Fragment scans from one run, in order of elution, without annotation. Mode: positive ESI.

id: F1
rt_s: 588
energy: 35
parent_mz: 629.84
mz: [614.13,611.13,607.59,604.68,603.06,601.66,600.55,599.02,592.96,584.46,583.85,582.87,580.90,573.02,560.77,557.08,556.34,554.69,548.72,528.87,521.94,517.93,517.19,516.24,515.36,513.96,499.87,475.70,474.76,459.44,458.77,443.04,270.94]
rel_int: [5,9,15,7,12,47,16,6,4,2,100,83,5,34,2,8,10,12,7,5,4,11,8,6,6,4,11,9,5,8,2,6,4]

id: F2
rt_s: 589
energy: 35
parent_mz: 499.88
mz: [496.05,490.84,489.73,482.74,481.05,472.92,471.86,470.95,469.79,468.48,456.17,454.36,453.24,444.76,443.66,442.97,434.64,427.96,426.93,425.93,405.03,403.86,403.17,388.77,388.03,387.06,385.95,384.98,371.02,370.21,369.33,357.08]
rel_int: [6,11,30,35,5,44,38,19,3,8,3,10,21,10,14,7,5,4,5,10,19,13,31,34,34,28,54,100,79,67,37,9]

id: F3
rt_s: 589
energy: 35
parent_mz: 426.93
mz: [398.91,381.19,330.55,313.00,198.99]
rel_int: [2,4,14,100,6]

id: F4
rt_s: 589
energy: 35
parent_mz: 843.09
mz: [834.54,819.96,818.85,815.91,814.99,797.92,797.01,791.94,785.10,768.83,746.81,738.82,729.81,728.80,726.95,720.96,718.54,713.03,706.65,705.88,692.23,689.89,670.85,622.84,604.91,591.15,588.69,587.53,463.11,385.21]
rel_int: [11,17,9,16,32,2,10,14,13,13,8,3,50,100,16,5,9,15,7,9,13,9,11,14,7,18,18,4,9,10]

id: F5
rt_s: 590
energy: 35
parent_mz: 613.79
mz: [608.87,605.10,604.02,599.77,591.21,590.21,588.99,587.30,585.87,584.93,584.16,572.89,568.05,566.97,559.01,556.74,555.32,540.97,538.97,516.63,512.69,502.90,501.87,501.16,499.97,499.04,498.14,497.08,483.97,483.06,459.22,451.07,400.87,385.07,216.05,214.92]
rel_int: [4,8,6,5,21,6,11,12,57,66,30,5,41,53,10,13,4,30,5,5,6,4,10,5,48,61,13,5,37,70,4,4,6,5,5,100]

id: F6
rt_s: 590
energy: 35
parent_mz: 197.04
mz: [187.88,179.13,176.68,175.55,174.56,170.13,166.57,155.94,154.90,152.93,151.10,143.53,140.25,111.04]
rel_int: [100,11,83,10,27,5,38,37,29,52,45,32,39,14]

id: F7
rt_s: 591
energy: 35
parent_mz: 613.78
mz: [604.89,598.83,597.72,595.29,593.08,590.02,586.12,585.51,584.78,572.77,568.07,567.11,565.88,557.29,544.60,541.17,540.21,524.10,517.89,516.59,514.80,512.89,500.06,499.08,498.04,485.29,483.99,482.92,481.36,479.04,475.82,467.15,307.37,232.57,216.02,214.96]
rel_int: [11,13,6,11,4,12,15,38,57,11,22,100,9,11,6,5,21,4,22,20,6,10,23,9,6,6,21,47,4,8,5,9,12,4,7,72]

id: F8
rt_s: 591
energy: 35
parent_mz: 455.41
mz: [451.94,449.02,445.27,442.98,441.20,438.02,436.94,435.00,432.55,429.50,427.89,427.16,413.15,411.55,410.05,408.97,397.98,395.23,390.15,381.08,367.27,362.56,360.04,358.82,358.16,356.76,342.03,341.05,340.08,339.08,330.95,325.00,324.22,297.18,258.37,215.10]
rel_int: [14,5,14,8,40,37,21,18,61,20,20,38,19,19,43,100,6,9,12,19,26,14,5,26,10,5,61,86,13,52,13,40,8,9,7,10]

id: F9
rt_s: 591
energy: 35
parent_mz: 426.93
mz: [381.33,330.75,330.15,329.52,313.92,312.92,198.90]
rel_int: [5,13,2,3,3,100,6]

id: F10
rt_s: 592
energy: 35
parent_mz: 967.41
mz: [967.13,950.51,944.00,916.41,906.38,890.86,853.75,852.79,851.16,836.47,832.64,799.52,786.67,776.29,738.66,736.94,723.67,718.65,672.27,606.97,593.77,592.08,588.91,556.72,468.82]
rel_int: [7,7,27,6,5,9,25,100,20,4,23,7,4,7,13,19,3,13,6,11,15,10,6,10,4]

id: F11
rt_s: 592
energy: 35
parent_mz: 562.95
mz: [546.94,544.18,542.28,539.19,534.91,533.85,521.97,516.88,515.87,514.89,507.97,505.73,503.47,497.87,489.72,474.98,466.69,449.91,448.90,447.93,446.95,445.96,444.29,433.05,431.88,332.98,214.92]
rel_int: [3,4,2,5,15,3,4,43,5,3,2,3,3,12,10,4,3,2,100,58,62,29,3,4,4,2,2]

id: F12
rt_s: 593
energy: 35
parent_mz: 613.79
mz: [609.43,605.02,595.04,591.17,586.71,585.86,584.81,583.50,580.82,572.63,571.33,569.06,567.88,566.93,558.84,556.73,540.79,539.89,536.69,517.85,516.50,501.76,501.04,499.91,498.86,484.05,482.94,480.87,474.88,459.26,455.00,366.33,326.20,307.63,215.86,214.90]
rel_int: [6,7,4,15,8,64,100,6,7,6,5,7,72,86,5,11,20,5,10,8,6,7,18,30,42,31,45,4,6,14,5,4,6,7,6,62]

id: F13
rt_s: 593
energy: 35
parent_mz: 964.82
mz: [915.63,908.05,901.47,850.84,849.69,848.87,835.19,834.49,832.50,734.92,729.30,720.77,718.73,704.86,703.80,702.58,691.05,689.96,604.96,574.76]
rel_int: [2,2,11,100,35,70,12,51,3,24,5,17,9,9,6,7,9,6,13,4]

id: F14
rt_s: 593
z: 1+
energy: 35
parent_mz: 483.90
mz: [465.87,460.75,456.93,455.69,448.41,442.86,438.86,438.00,437.38,436.43,429.96,429.01,427.80,425.15,410.80,409.82,389.02,387.90,386.91,373.01,372.21,370.89,369.90,368.91,355.01,353.92,345.05,238.99,233.42]
rel_int: [3,5,7,4,2,2,3,2,4,7,5,2,9,3,5,2,25,29,39,7,26,79,100,74,54,49,2,4,2]

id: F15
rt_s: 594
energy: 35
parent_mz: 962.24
mz: [908.29,848.81,836.99,832.89,819.99,718.68,702.94,674.91,588.81,450.08]
rel_int: [2,100,2,26,2,12,9,2,3,6]

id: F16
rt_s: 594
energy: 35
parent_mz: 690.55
mz: [677.80,676.74,676.07,668.92,667.62,666.80,662.72,661.66,660.77,644.66,615.53,593.41,590.96,588.83,576.85,575.86,574.83,573.88,572.83,560.95,559.78,477.03,461.04,458.81,445.98,444.94,444.20]
rel_int: [4,3,3,4,5,6,5,2,3,26,2,2,5,3,100,82,99,65,5,9,11,3,4,4,8,4,2]

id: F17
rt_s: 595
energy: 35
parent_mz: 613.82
mz: [605.25,599.19,595.13,592.98,591.59,590.31,586.88,585.95,584.96,583.83,572.88,569.86,568.54,567.90,566.95,558.86,557.96,557.19,518.23,516.98,516.11,501.47,500.42,499.80,498.87,483.87,482.96,478.96,475.83,466.85,460.51,430.83,215.89,214.99,191.76]
rel_int: [3,15,6,20,9,5,14,94,36,4,9,19,7,54,52,6,3,5,8,4,2,19,9,24,39,42,52,5,5,10,2,8,13,100,5]

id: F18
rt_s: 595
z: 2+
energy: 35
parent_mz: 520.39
mz: [746.06,652.98,644.81,573.19,512.12,510.70,508.90,502.83,500.33,499.43,497.12,493.20,491.89,488.13,483.28,479.26,475.27,474.19,473.47,471.05,464.02,460.97,459.20,449.00,446.83,422.88,408.15,403.76,391.35,351.21,310.39,270.49,243.27]
rel_int: [23,7,59,35,24,12,13,20,13,11,100,17,29,37,33,7,40,30,85,32,9,71,19,56,19,27,32,12,32,16,38,33,16]

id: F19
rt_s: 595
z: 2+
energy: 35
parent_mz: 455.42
mz: [695.43,671.02,572.32,540.97,474.96,446.37,444.07,438.07,434.97,432.85,428.13,426.63,414.07,411.10,410.12,409.30,398.85,395.32,384.99,382.83,359.92,358.87,356.93,353.89,352.89,342.75,341.92,341.00,340.22,338.99,329.20,324.98,297.04,215.10,201.05,198.96]
rel_int: [15,10,12,5,6,9,21,16,27,32,7,3,18,22,41,100,11,45,9,15,7,34,17,9,8,4,25,78,71,16,8,10,25,3,5,8]

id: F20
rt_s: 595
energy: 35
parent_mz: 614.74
mz: [605.23,598.97,597.15,596.16,592.01,591.34,586.93,585.85,581.67,578.84,569.68,568.79,567.94,558.88,558.00,556.82,543.10,541.34,540.70,526.70,524.74,502.62,501.53,500.91,500.17,498.98,493.48,485.01,484.09,480.40,475.11,469.08,443.20,308.48,307.59,215.00]
rel_int: [25,7,9,7,18,27,100,62,13,9,6,50,82,20,27,7,9,9,32,6,11,12,7,63,37,24,10,31,18,6,7,7,9,10,10,83]

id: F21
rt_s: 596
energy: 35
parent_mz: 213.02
mz: [194.95,191.97,191.29,184.98,171.88,166.86]
rel_int: [7,4,2,2,10,100]

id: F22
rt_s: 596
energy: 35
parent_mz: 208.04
mz: [199.10,193.72,190.12,185.65,180.11,178.70,177.11,167.18,151.59,129.00,93.05,84.18]
rel_int: [51,83,20,100,19,16,21,11,6,3,15,9]

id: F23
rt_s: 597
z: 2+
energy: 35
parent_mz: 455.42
mz: [713.66,697.26,696.48,604.84,557.20,472.34,447.61,444.62,443.74,443.09,438.33,436.92,435.11,434.42,432.21,428.35,426.88,410.22,409.31,408.51,400.97,395.23,382.23,381.10,362.38,355.85,354.00,342.01,341.09,340.28,338.87,337.86,325.21,318.21,221.06,215.00]
rel_int: [27,42,74,33,38,23,21,64,67,88,38,68,48,43,25,60,91,34,63,61,30,62,31,63,33,33,25,59,87,51,100,28,39,28,26,25]

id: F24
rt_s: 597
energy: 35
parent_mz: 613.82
mz: [604.78,603.03,600.53,598.77,597.95,596.13,595.09,591.07,585.92,584.79,583.65,582.56,572.84,568.04,567.06,565.19,558.81,555.47,546.94,540.77,540.09,524.83,523.99,502.95,500.03,498.94,485.14,484.07,482.38,458.58,445.15,358.10,333.75,299.74,278.99,214.94]
rel_int: [17,5,45,37,12,25,20,65,61,55,28,30,7,100,94,25,34,18,7,27,24,24,15,15,61,55,31,80,25,12,14,17,13,11,10,77]

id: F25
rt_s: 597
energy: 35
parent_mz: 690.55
mz: [675.10,674.18,667.97,666.99,662.73,661.75,644.90,644.25,624.63,604.88,588.86,576.91,575.88,574.90,573.80,560.97,560.01,474.98,460.88,460.06,446.93,445.81,430.13]
rel_int: [7,2,5,10,7,2,14,5,5,8,2,85,91,100,57,7,6,4,6,4,2,3,3]

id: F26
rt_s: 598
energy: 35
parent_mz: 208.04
mz: [199.05,194.47,187.49,185.41,181.58,180.12,177.06,167.07,162.00]
rel_int: [93,15,22,57,6,4,100,11,45]

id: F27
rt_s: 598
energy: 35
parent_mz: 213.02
mz: [213.05,205.21,204.46,200.73,198.84,196.15,195.11,191.77,189.78,184.60,183.02,180.48,172.01,171.01,169.07,167.00,149.01,112.85,84.86]
rel_int: [4,100,83,13,5,32,45,3,32,7,46,10,4,3,11,37,32,2,11]

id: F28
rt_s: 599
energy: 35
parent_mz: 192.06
mz: [191.97,180.65,177.62,166.54,156.12,151.00,106.37,65.58]
rel_int: [24,70,100,23,27,16,42,12]

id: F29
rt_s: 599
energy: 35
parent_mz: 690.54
mz: [667.41,666.57,662.93,660.61,645.51,644.83,632.46,591.09,577.01,575.86,574.87,573.78,559.99,558.99,557.06,546.78,543.87,458.96,445.92,445.16,429.90]
rel_int: [9,8,5,4,3,18,6,3,100,73,71,27,12,3,3,3,5,3,7,2,10]

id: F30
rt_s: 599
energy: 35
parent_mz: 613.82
mz: [613.90,605.61,604.69,599.48,596.08,594.82,591.92,590.03,586.95,585.96,584.83,583.93,572.89,571.22,569.10,568.02,566.97,559.09,556.90,540.98,540.02,538.86,538.19,529.11,527.13,518.45,516.59,501.72,500.04,498.91,484.14,483.11,467.21,463.06,353.40,214.92]
rel_int: [5,8,15,19,7,14,14,10,8,72,45,10,5,7,7,61,100,15,18,31,6,6,5,7,9,6,29,5,45,34,32,28,7,7,5,86]

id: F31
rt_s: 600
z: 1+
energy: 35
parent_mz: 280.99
mz: [257.61,239.89]
rel_int: [4,100]

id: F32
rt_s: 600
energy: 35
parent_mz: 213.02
mz: [205.19,204.52,203.88,200.99,199.36,198.30,196.20,195.03,191.97,190.18,184.96,182.89,172.10,171.13,169.01,166.98,165.17,154.98,150.89,149.04,139.10,127.20,123.11,110.64,99.01,84.95,83.80]
rel_int: [19,6,22,13,6,31,7,31,22,19,26,100,10,11,23,86,7,8,10,46,3,4,8,8,5,8,5]

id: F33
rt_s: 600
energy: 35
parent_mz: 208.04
mz: [198.68,193.47,191.09,187.11,185.85,179.98,167.17,164.11,144.96,109.73]
rel_int: [80,39,6,9,100,8,7,20,17,7]

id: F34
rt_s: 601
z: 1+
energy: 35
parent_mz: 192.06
mz: [183.59,182.39,174.07,171.23,170.55,166.88,164.01,161.96,156.03,150.96,148.01,145.85,135.92,84.03]
rel_int: [45,26,16,25,11,15,32,69,49,55,10,53,100,13]

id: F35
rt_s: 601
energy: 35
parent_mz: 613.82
mz: [590.91,586.81,585.84,584.87,584.22,568.02,566.86,560.07,559.02,556.72,540.97,518.01,500.98,500.15,499.40,498.74,483.97,482.80,481.46,475.99,460.20,451.04,215.00]
rel_int: [4,38,82,30,4,81,100,5,4,8,20,11,20,26,26,59,55,16,4,7,14,15,84]

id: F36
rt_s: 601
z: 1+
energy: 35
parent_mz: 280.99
mz: [257.21,239.89]
rel_int: [3,100]

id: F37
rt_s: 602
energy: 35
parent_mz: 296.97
mz: [297.02,289.17,288.22,287.57,282.85,281.09,279.33,276.28,274.76,274.15,273.18,270.95,270.10,269.13,261.11,259.59,255.99,255.08,253.17,251.10,250.01,240.96,239.63,238.89,230.39,214.94,207.28,200.99,182.94,165.16,129.03]
rel_int: [2,3,5,2,18,8,19,2,10,10,23,7,3,7,3,7,6,3,33,22,8,6,5,5,3,4,2,15,100,4,3]

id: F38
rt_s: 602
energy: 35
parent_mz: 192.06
mz: [189.22,183.30,174.58,168.89,166.83,151.02,147.31,118.92]
rel_int: [29,21,100,15,33,84,41,18]

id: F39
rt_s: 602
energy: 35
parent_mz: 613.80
mz: [604.66,603.69,602.87,597.86,595.28,589.43,587.08,585.95,584.73,576.65,574.97,568.03,567.01,558.87,557.70,540.97,540.10,539.12,526.92,518.24,517.45,516.51,500.94,500.02,499.19,498.39,497.27,484.99,483.96,483.04,479.78,475.22,454.93,430.05,215.92,214.92]
rel_int: [6,5,4,5,10,11,5,63,55,6,14,37,100,5,4,33,18,10,4,12,6,8,13,24,56,18,8,6,41,72,4,4,7,10,5,96]

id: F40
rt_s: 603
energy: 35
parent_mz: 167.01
mz: [143.71,125.83]
rel_int: [2,100]

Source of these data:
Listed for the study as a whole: food metagenome, blank sample
Acquired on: LTQ-FT (Thermo Fisher Scientific)
Run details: food: Cheese (Parmesan); organism: food metagenome
Dataset: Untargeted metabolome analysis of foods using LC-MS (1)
